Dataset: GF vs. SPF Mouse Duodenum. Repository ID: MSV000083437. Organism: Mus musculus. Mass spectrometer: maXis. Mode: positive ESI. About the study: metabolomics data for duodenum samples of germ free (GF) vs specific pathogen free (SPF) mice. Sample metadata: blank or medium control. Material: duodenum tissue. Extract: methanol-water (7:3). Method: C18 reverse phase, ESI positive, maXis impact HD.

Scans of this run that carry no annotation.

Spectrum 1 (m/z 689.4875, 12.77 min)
221.0027;10  279.0719;10  338.1590;11  410.3431;12  459.4633;10  517.2562;12  551.2753;12  577.3585;18  583.0035;10  689.4923;100

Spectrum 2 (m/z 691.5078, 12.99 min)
122.9290;15  203.0756;13  208.8945;15  375.2836;13  523.2921;14  596.1476;14  689.4345;20  689.5007;25  689.5980;13  691.5134;100

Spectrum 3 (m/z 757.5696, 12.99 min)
115.0827;13  163.0741;16  226.9497;18  239.0943;15  273.1920;16  525.3962;14  551.4072;14  755.4392;20  755.4858;17  757.5630;100

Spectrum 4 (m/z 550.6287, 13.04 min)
163.0033;11  184.9816;10  213.0154;16  242.2802;10  259.0585;11  275.1574;13  279.2081;11  357.1602;11  416.3414;11  550.6306;100

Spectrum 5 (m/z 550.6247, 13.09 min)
85.0670;11  152.9848;12  218.9231;12  221.0103;11  265.1557;11  329.1749;12  350.9945;12  384.2198;11  524.9971;12  550.6290;100

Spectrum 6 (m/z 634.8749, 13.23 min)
90.9817;26  147.0043;18  148.0376;24  150.1151;20  158.9669;43  224.0156;22  226.9524;100  246.0077;21  295.1396;16  632.3397;25

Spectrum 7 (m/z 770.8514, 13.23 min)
90.9836;12  158.9699;28  226.9518;100  227.9560;14  242.9364;16  294.9424;21  301.2012;13  362.9261;25  430.9169;12  633.5928;14
